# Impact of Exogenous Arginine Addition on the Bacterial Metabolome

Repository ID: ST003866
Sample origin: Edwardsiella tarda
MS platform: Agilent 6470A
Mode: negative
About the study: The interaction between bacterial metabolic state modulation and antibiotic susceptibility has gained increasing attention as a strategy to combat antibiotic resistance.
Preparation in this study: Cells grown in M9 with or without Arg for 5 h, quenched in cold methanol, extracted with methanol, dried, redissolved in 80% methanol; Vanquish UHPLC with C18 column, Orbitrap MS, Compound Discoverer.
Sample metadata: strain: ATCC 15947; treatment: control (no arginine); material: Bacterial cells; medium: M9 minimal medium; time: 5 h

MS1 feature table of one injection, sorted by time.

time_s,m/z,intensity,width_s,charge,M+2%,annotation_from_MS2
12,395.7799,5.2e6,8,-,-,
16,207.9307,2.9e7,8,-,-,
16,235.9258,1.9e7,8,1,-,
16,352.8532,9.9e6,8,-,-,
16,351.8818,6.9e6,8,1,10,
16,250.8580,5.7e6,10,-,-,
17,221.9466,4.9e7,7,1,2,
17,307.8562,3.7e7,7,-,-,
17,338.8738,1.0e7,7,-,-,
17,293.8765,5.2e6,8,-,-,
18,112.9843,8.6e6,4,-,-,
24,114.0184,7.0e6,16,-,-,
24,142.0260,6.0e6,16,1,-,
25,157.0132,8.2e6,16,1,-,C6H5O5-
25,112.9868,5.2e6,16,1,-,
34,338.8584,2.0e7,3,-,-,
34,498.7832,1.0e7,3,-,-,
34,340.8349,9.1e6,6,-,-,
34,298.9425,8.1e6,2,-,-,
34,340.8530,6.3e6,4,-,-,
34,144.9421,5.3e6,4,-,-,
34,307.8560,2.8e7,5,-,-,
34,352.8530,1.1e7,4,-,-,
34,386.8407,1.0e7,7,-,-,
34,453.7851,8.1e6,4,-,-,
34,321.8717,5.4e6,8,-,-,
35,231.9313,9.3e6,44,-,-,
35,123.9452,1.2e7,13,-,-,
35,326.8296,1.2e7,9,1,30,
39,180.8989,1.4e7,21,-,-,
39,258.9156,8.5e6,19,1,-,
54,134.8643,2.0e7,26,-,-,
54,132.8668,2.0e7,37,-,-,
57,136.8618,6.6e6,26,-,-,
60,192.9279,6.9e6,45,-,-,
68,174.9553,5.2e7,5,1,1,
68,320.8860,8.6e6,5,1,35,
68,158.9776,6.9e6,5,1,18,
68,304.9143,5.9e6,4,1,9,
74,112.9845,3.2e7,6,-,-,
74,180.9724,6.3e6,5,1,-,
75,207.9307,3.1e7,187,-,-,
75,225.8969,1.7e7,13,1,31,
75,215.8680,1.4e7,15,-,-,
75,197.9016,7.9e6,13,-,-,
75,178.9769,5.4e6,7,-,-,
77,217.8650,9.2e6,15,1,17,
78,214.0481,6.4e7,5,1,1,C5H13NO6P-
78,160.8410,9.3e6,5,-,-,
78,162.8380,8.7e6,5,1,32,
78,157.8619,5.6e6,10,-,-,
79,197.8075,4.0e7,5,-,-,
79,195.8105,3.4e7,5,-,-,
79,199.8045,2.1e7,5,-,-,
81,205.8394,3.0e7,8,-,-,
81,207.8363,2.8e7,8,-,-,
81,209.8331,9.5e6,7,-,-,
84,116.9274,5.6e7,39,-,-,
84,185.0214,1.9e7,5,1,1,C4H10O6P-
89,219.9307,1.1e7,4,1,-,
90,235.9259,4.5e7,149,1,-,
91,116.9274,6.5e7,8,-,-,
95,116.9274,7.1e7,5,1,3,
96,117.9274,8.4e6,221,1,-,
97,116.9273,7.1e7,13,-,-,
98,173.9253,6.5e6,20,-,-,
98,144.9224,6.1e6,208,-,-,
98,115.9196,1.3e7,209,-,-,
105,112.9884,6.7e6,6,-,-,
107,248.9599,5.1e6,6,-,-,
107,112.9846,2.9e8,3,1,-,
111,112.9846,1.8e8,3,-,-,
112,116.9273,5.8e7,12,-,-,
117,112.9847,8.2e7,2,-,-,
121,112.9845,7.2e7,3,-,-,
124,112.9845,5.9e7,4,-,-,
127,112.9845,4.6e7,4,-,-,
130,112.9849,4.0e7,2,-,-,
131,116.9274,5.6e7,19,-,-,
142,116.9274,5.3e7,10,-,-,
153,116.9274,5.0e7,7,-,-,
158,116.9274,4.9e7,10,1,-,
161,116.9278,4.7e7,2,-,-,
164,116.9274,4.8e7,4,-,-,
167,116.9277,4.7e7,2,-,-,
177,116.9277,4.3e7,2,-,-,
182,116.9274,4.4e7,3,-,-,
184,116.9274,4.4e7,3,-,-,
187,116.9274,4.5e7,4,-,-,
189,116.9276,4.2e7,3,-,-,
194,116.9274,4.2e7,3,-,-,
201,116.9274,4.1e7,6,-,-,
203,116.9274,4.2e7,8,-,-,
216,116.9274,3.9e7,6,-,-,
223,116.9274,3.9e7,9,-,-,
240,116.9274,3.8e7,2,-,-,
244,116.9274,3.8e7,6,-,-,
249,116.9274,3.7e7,7,-,-,
266,116.9274,3.7e7,6,-,-,
268,116.9274,3.6e7,4,1,-,
275,112.9845,2.1e7,95,-,-,
285,127.0137,5.1e6,267,-,-,
286,112.9849,2.8e7,2,-,-,
292,513.5928,9.3e6,5,2,-,
292,1029.7921,6.6e6,4,2,-,
293,999.3068,9.2e6,5,2,-,
293,948.7655,8.3e6,5,2,-,
293,1080.3339,6.0e6,4,2,-,
293,918.2801,1.5e7,5,2,-,
293,786.7118,6.4e6,5,2,-,
294,756.2289,7.8e7,5,2,-,
294,837.2537,3.0e7,5,2,-,
294,867.7390,1.2e7,5,2,-,
294,675.2006,4.3e7,4,2,-,
294,1351.4068,7.8e6,4,1,22,
295,1189.3541,6.8e6,4,1,18,
296,619.2371,1.3e7,7,1,7,
296,594.1724,8.0e6,5,2,-,
297,523.1689,4.2e7,5,1,5,C22H27N4O11-
297,806.2347,7.0e6,5,2,-,
297,647.2320,6.0e6,6,1,8,
297,665.2429,5.2e6,5,1,8,
298,1192.4358,2.2e7,5,2,-,
299,679.2585,5.3e6,5,1,7,
300,730.2448,1.4e7,4,1,-,
301,134.8835,1.8e7,5,-,-,
302,1213.4447,3.7e8,5,2,-,
302,134.8278,1.6e7,5,-,-,
302,134.9390,1.1e7,5,-,-,
302,134.9946,5.4e6,5,-,-,
302,1224.4289,3.8e7,6,2,-,
303,1235.4193,6.6e6,6,2,-,
304,529.6059,5.9e6,7,2,-,
307,1011.0325,6.2e6,5,3,-,
307,112.9844,3.2e7,20,-,-,
307,357.0889,5.2e6,5,1,4,
309,403.5556,9.5e6,6,2,-,
311,728.1544,2.0e7,5,1,9,C23H36N7O14P2S-
317,430.0111,7.5e6,13,2,-,
318,181.0499,1.1e7,4,1,-,
318,145.0496,7.2e6,4,1,-,
320,399.1000,1.1e8,4,1,4,
320,171.0114,1.6e7,6,1,4,
320,467.0867,7.9e6,4,1,-,C14H25N2NaO10PS-
321,137.0234,1.2e7,9,1,-,C7H5O3-
321,699.2967,8.7e6,4,1,7,
322,293.1003,5.8e6,4,1,-,C11H13N6O4-
323,138.0549,5.7e6,4,1,-,C7H8NO2-
324,207.9306,5.1e6,43,-,-,
325,235.9258,1.3e7,54,1,-,
329,165.0186,1.8e7,5,1,-,
331,194.9879,7.2e6,17,1,8,
332,121.0283,6.9e7,2,-,-,
332,175.0605,1.6e7,4,1,-,
332,159.0653,5.1e6,4,-,-,
332,130.9914,8.9e6,16,1,-,
334,121.0285,4.6e8,4,1,-,
334,226.9943,9.0e6,22,-,-,C5H2F7O2-
334,241.0100,7.7e6,23,1,-,
336,129.0546,2.6e7,5,1,-,
336,400.1739,2.2e7,5,1,4,
336,368.1475,8.0e6,4,1,-,
337,383.1587,1.7e7,6,1,2,
337,186.1128,1.2e7,4,1,-,
337,157.0496,6.5e6,4,-,-,
338,163.0391,1.1e7,6,1,-,
338,135.0440,8.5e6,4,1,-,
338,167.0341,8.4e6,4,1,-,
339,371.1473,1.2e7,5,1,-,
340,354.1321,1.1e7,6,1,-,
341,149.0235,2.2e7,5,1,-,
341,172.0969,6.9e6,4,-,-,
342,168.9886,6.0e7,5,1,-,
342,212.9788,3.1e7,5,1,-,C4HF7O2 [M-H]-
342,329.1239,6.0e6,5,1,-,C15H21O8-
342,280.9521,5.7e6,4,-,-,
343,197.0813,2.3e7,4,1,-,C10H13O4-
343,153.0911,1.4e7,4,1,-,
343,173.0810,1.3e7,4,1,-,
343,265.0691,8.3e6,4,1,-,
344,273.0166,9.1e6,17,1,-,
344,157.0860,1.1e7,4,1,-,C8H13O3-
344,299.0782,8.2e6,4,1,-,
345,131.0703,3.2e7,4,1,-,
345,866.3594,5.9e6,4,1,14,
345,199.0579,5.2e6,4,-,-,
345,165.0549,4.5e7,4,1,-,
345,163.0391,1.3e7,4,1,-,C9H7O3-
345,233.0426,7.5e6,4,1,-,C10H10NaO5-
347,183.0656,7.7e7,4,1,-,C9H11O4-
347,139.0753,1.6e7,4,1,-,
347,251.0533,8.0e6,4,-,-,C10H12NaO6-
347,273.0353,6.6e6,4,1,-,
348,221.9464,2.1e7,58,-,-,
348,259.0009,1.3e7,18,1,-,
350,171.0654,2.4e7,4,1,-,
350,518.6183,1.1e7,10,2,-,
350,127.0752,6.2e6,4,-,-,
350,230.0817,5.5e6,4,1,-,
350,244.9850,1.3e7,7,1,-,
